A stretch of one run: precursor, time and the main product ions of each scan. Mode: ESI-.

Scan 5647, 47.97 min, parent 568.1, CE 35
strong (>30%): 347.8
medium (5-30%): 207.0 218.9 304.1 498.5
weak (<5%): 324.3 348.7 432.7 483.9 500.6 511.0 520.8 521.6 551.1

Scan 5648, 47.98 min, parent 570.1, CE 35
strong (>30%): 347.8
medium (5-30%): 207.1 304.0 348.9 350.0 432.7 502.8 522.8 524.0
weak (<5%): 208.1 220.9 305.1 416.8 418.0 493.7 500.7 501.9 524.9 526.2 540.0

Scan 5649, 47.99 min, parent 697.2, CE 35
strong (>30%): 207.1 348.0 593.0 599.4 601.6 619.2 638.8 652.0 653.2
medium (5-30%): 303.7 347.4 349.0 494.1 537.5 538.1 547.9 575.2 582.1 593.9 602.5 606.2 612.7 619.9 628.7 640.7 649.7 678.9 679.9

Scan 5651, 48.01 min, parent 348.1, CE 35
strong (>30%): 207.0 304.0
medium (5-30%): 290.9 305.1
weak (<5%): 208.1 279.0

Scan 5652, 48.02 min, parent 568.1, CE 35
strong (>30%): 347.9
medium (5-30%): 207.1 304.0 521.9
weak (<5%): 208.2 349.0 499.8 500.8 511.0

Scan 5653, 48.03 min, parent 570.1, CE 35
strong (>30%): 347.8
medium (5-30%): 207.1 304.0 348.9 349.9
weak (<5%): 208.0 305.1 306.1 501.7 502.5 510.8 523.2 524.5 526.9

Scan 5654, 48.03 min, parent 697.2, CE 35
strong (>30%): 347.9 538.0 593.0 599.4 600.4 601.3 619.1
medium (5-30%): 207.1 287.2 303.9 469.6 494.2 516.2 539.2 556.4 582.2 594.1 620.2 638.1 639.3 640.8 649.6 650.6 651.8 652.9 654.0 655.3 678.5

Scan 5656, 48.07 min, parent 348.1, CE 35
strong (>30%): 206.9 304.0
medium (5-30%): 290.9 305.0
weak (<5%): 208.0 278.9

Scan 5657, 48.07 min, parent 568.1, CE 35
strong (>30%): 347.8
medium (5-30%): 206.9 218.9 304.0 521.7
weak (<5%): 348.9 500.7 548.9 549.8

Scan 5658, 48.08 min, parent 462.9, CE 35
strong (>30%): 404.8
medium (5-30%): 219.0 220.8 394.5 403.9 405.8 415.9
weak (<5%): 160.9 417.0 417.9

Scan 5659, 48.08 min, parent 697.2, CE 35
strong (>30%): 207.0 347.9 537.9 593.0 599.4 600.3 619.1 638.4 653.0
medium (5-30%): 243.9 287.1 304.3 348.7 431.6 475.7 558.8 561.6 582.0 594.1 620.1 625.4 628.6 637.1 640.9 649.2 649.8 651.5 654.1

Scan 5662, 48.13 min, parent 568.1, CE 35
strong (>30%): 347.8
medium (5-30%): 206.9 304.2
weak (<5%): 219.0 432.9 490.3 498.6 500.6 522.8 550.7

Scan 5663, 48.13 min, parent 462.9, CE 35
strong (>30%): 404.8
medium (5-30%): 404.1 405.8 415.8 416.9
weak (<5%): 161.1 163.0 219.0 220.9 403.0 419.2

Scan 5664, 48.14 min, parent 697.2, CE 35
strong (>30%): 347.9 538.0 575.1 593.1 599.3 619.2 638.8 640.9 652.9
medium (5-30%): 207.0 222.8 271.2 304.0 516.1 524.7 541.0 560.5 593.9 600.3 601.7 604.1 617.2 620.1 628.9 629.8 640.1 649.9 650.7

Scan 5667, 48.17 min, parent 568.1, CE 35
strong (>30%): 347.9
medium (5-30%): 207.1 304.0 521.0
weak (<5%): 219.0 349.0 431.0 432.9 484.4 498.9 500.3 500.9

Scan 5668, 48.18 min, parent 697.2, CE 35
strong (>30%): 348.1 494.1 537.8 581.9 593.0 594.1 599.3 619.9 628.4 638.8 640.8 652.9
medium (5-30%): 207.1 270.1 304.1 478.2 495.1 539.0 541.2 560.9 576.2 619.1 627.2 639.7 649.1 651.5 654.2 679.6

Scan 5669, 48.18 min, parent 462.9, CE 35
strong (>30%): 404.8
medium (5-30%): 218.8 221.0 403.9 405.9
weak (<5%): 162.7 395.0 402.7 416.9 417.8

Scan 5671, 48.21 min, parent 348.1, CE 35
strong (>30%): 207.1 304.0
medium (5-30%): 290.9
weak (<5%): 208.1 278.8 305.1

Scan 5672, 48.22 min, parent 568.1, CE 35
strong (>30%): 347.8
medium (5-30%): 207.0 219.0 304.0
weak (<5%): 322.9 348.9 500.6 523.1 548.9

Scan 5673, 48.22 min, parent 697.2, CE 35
strong (>30%): 347.9 537.9 593.1 599.4 601.5 619.0 640.7 653.0
medium (5-30%): 206.9 270.9 287.2 304.1 460.2 494.2 539.2 582.0 594.1 600.4 602.4 607.4 617.8 620.1 627.0 638.6 651.3 652.2 654.1 678.3

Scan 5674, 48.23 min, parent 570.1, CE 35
strong (>30%): 347.8
medium (5-30%): 207.0 220.8 304.1 349.0 349.9 502.4 523.9
weak (<5%): 305.1 328.4 406.7 432.6 434.4 484.9 500.0 500.9 503.1 511.0 524.8 525.6

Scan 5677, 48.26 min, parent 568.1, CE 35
strong (>30%): 347.8
medium (5-30%): 206.9 304.1 500.3
weak (<5%): 322.6 348.8 498.9 506.3 522.0 522.7 525.2

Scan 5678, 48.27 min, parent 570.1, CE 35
strong (>30%): 347.8
medium (5-30%): 206.9 304.1 305.2 348.8 349.7 501.0 502.4 524.0 525.2
weak (<5%): 207.9 220.9 306.2 325.0 416.7 418.4 432.5 434.1 434.9 500.3 522.0 522.9 552.1

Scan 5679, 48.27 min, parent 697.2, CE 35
strong (>30%): 347.8 538.0 593.1 594.1 599.3 601.4 620.0 640.7 653.1
medium (5-30%): 207.1 304.1 494.0 495.3 560.7 600.4 612.9 617.3 619.0 627.7 638.8 639.6 649.9 650.6 652.2 654.1 656.4 657.6 663.4

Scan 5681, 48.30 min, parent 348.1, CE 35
strong (>30%): 207.0 304.0
medium (5-30%): 290.9 305.1
weak (<5%): 208.1 279.0

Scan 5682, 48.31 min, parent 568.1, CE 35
strong (>30%): 347.9
medium (5-30%): 207.1 304.1 348.9
weak (<5%): 219.0 432.4 482.7 498.6 499.6 500.6 521.1 522.7 523.7 525.3

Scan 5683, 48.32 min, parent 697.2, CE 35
strong (>30%): 207.2 347.9 593.1 594.1 599.4 601.4 619.0 638.8 640.7 652.9
medium (5-30%): 304.1 494.2 504.2 515.1 538.0 541.6 556.0 559.4 575.0 600.3 617.0 627.8 628.6 639.8 649.7 650.7 651.8 653.9

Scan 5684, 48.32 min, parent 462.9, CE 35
strong (>30%): 404.8
medium (5-30%): 220.9 403.8 405.9
weak (<5%): 161.0 162.9 218.8 348.8 394.7 403.0 415.8 416.9 419.0 444.9

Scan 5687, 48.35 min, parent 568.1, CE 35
strong (>30%): 347.8
medium (5-30%): 207.1 304.1 525.1
weak (<5%): 218.8 322.8 498.8 520.8 521.9

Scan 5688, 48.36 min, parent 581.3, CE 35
strong (>30%): 333.2 536.7
medium (5-30%): 221.0 445.7 461.0 466.0 512.0 512.8 513.7 514.7 524.7 533.7 535.1 536.0 564.1 571.0
weak (<5%): 296.1 360.7 386.1 428.7 443.7 464.0 467.6 489.4 495.6 537.6 538.4 577.3

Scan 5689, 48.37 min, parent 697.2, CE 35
strong (>30%): 304.1 347.8 593.0 593.9 599.3 601.5 640.6 653.0
medium (5-30%): 206.9 270.9 451.8 494.2 537.9 538.9 540.9 550.8 569.9 582.0 600.2 618.1 618.9 628.4 630.2 638.8 649.9 650.9 676.9 677.5

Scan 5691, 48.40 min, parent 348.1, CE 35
strong (>30%): 207.0 304.0
medium (5-30%): 290.9 305.1
weak (<5%): 208.1 278.8

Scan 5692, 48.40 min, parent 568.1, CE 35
strong (>30%): 347.9
medium (5-30%): 207.1 219.0 304.1 508.9 525.1
weak (<5%): 161.0 305.2 432.9 467.2 477.6 498.8 500.9 507.8 520.9 521.9 522.7 550.0

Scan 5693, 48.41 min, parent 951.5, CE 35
strong (>30%): 905.5
medium (5-30%): 904.9
weak (<5%): 788.1 903.3 932.0

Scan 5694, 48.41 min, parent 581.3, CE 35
strong (>30%): 333.2
medium (5-30%): 220.9 334.3 362.5 364.3 443.7 463.2 512.9 514.9 518.1 535.1 536.0 536.8 545.2
weak (<5%): 278.7 287.0 303.9 306.1 354.8 363.3 396.9 429.9 460.9 505.8 512.0 514.3 521.9 524.8

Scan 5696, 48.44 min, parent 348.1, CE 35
strong (>30%): 207.0 304.0
medium (5-30%): 290.8
weak (<5%): 207.9 278.9 305.1

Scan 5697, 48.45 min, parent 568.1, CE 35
strong (>30%): 347.9
medium (5-30%): 207.1 218.8 304.1 467.2 501.0 525.1
weak (<5%): 349.0 407.3 416.4 483.5 498.7 499.7 511.0 520.7 521.8 523.5

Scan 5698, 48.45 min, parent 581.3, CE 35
strong (>30%): 333.2 513.9 536.8
medium (5-30%): 220.8 320.8 334.2 339.4 360.8 460.9 473.7 478.1 480.5 489.2 491.0 503.0 511.8 512.9 514.8 520.4 522.1 533.8 534.9 535.8 543.2 548.2
weak (<5%): 361.8 523.9 553.7

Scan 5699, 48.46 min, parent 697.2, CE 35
strong (>30%): 207.0 347.8 593.0 599.4 600.4 601.4 619.1 638.6 640.7 653.0
medium (5-30%): 303.9 423.3 494.2 515.4 538.1 539.2 558.9 561.9 575.4 581.9 582.9 593.9 618.2 620.1 629.5 649.7 650.4 651.6

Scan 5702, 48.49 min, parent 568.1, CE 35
strong (>30%): 347.9 525.2
medium (5-30%): 207.0 304.2 467.1 500.3 508.8
weak (<5%): 218.9 305.2 348.8 407.2 425.2 483.3 520.5 521.1 521.9 522.6 548.5

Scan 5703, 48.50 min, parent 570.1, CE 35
strong (>30%): 347.8 525.1 526.2
medium (5-30%): 207.1 304.1 348.9 349.9 467.1
weak (<5%): 208.0 305.2 306.3 407.3 432.8 468.3 499.9 500.8 502.9 521.9 522.7 526.9

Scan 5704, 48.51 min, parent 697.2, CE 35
strong (>30%): 347.8 538.0 593.0 594.0 599.4 619.1 640.8 653.0
medium (5-30%): 207.0 233.0 304.0 465.1 494.8 504.5 575.2 581.9 600.4 601.5 613.4 618.0 619.9 628.4 630.1 638.2 638.9 639.8 651.7 653.8

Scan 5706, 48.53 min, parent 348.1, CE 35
strong (>30%): 207.0 304.0
medium (5-30%): 208.1 291.0 305.1
weak (<5%): 279.0

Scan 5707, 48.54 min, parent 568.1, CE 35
strong (>30%): 304.1 347.8 467.1 525.0
medium (5-30%): 207.1 218.8 407.1 430.6 432.7 500.6 521.7 522.6
weak (<5%): 348.5 349.2 425.2 483.8 499.2 508.2 508.8 520.7 549.9

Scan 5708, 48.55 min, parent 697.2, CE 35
strong (>30%): 347.9 581.9 593.0 599.4 600.3 601.4 619.1 638.8 640.8 653.3 654.2
medium (5-30%): 207.1 304.1 342.1 494.1 506.1 537.8 538.8 560.7 575.4 583.0 594.1 620.1 628.6 635.2 650.0 651.4 652.5

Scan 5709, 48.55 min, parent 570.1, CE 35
strong (>30%): 347.8 467.2 525.1
medium (5-30%): 206.9 304.1 348.9 407.2 468.2 526.2
weak (<5%): 425.2 510.9

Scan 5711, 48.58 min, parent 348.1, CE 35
strong (>30%): 207.0 304.0
medium (5-30%): 290.9
weak (<5%): 208.0 278.8 305.1

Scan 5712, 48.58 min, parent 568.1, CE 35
strong (>30%): 347.8 467.3 525.2
medium (5-30%): 207.0 218.8 304.1 407.3 425.3 522.0
weak (<5%): 348.9 432.7 500.7 510.6 521.0 522.8 551.0

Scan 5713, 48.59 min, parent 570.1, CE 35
strong (>30%): 347.8 467.2 525.1 526.2
medium (5-30%): 207.1 304.0 348.9 349.8 407.2 425.3 468.2
weak (<5%): 304.9 408.2 416.7 426.3 432.6 500.9 502.8 523.0 523.9 527.4 538.1

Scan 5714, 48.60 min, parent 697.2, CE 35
strong (>30%): 304.0 347.9 592.9 599.4 600.4 618.9 638.8 640.8 650.4 653.0
medium (5-30%): 452.1 460.1 464.4 494.1 537.9 559.0 560.0 575.2 582.0 601.4 620.1 628.7 640.2 651.5 675.4 677.5 679.4 694.6

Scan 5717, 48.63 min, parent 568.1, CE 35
strong (>30%): 347.8 467.0 525.1
medium (5-30%): 207.0 304.1 407.2 425.1
weak (<5%): 218.9 305.3 348.9 432.6 498.8 500.7 521.6

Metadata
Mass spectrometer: Thermo Scientific LTQ FT
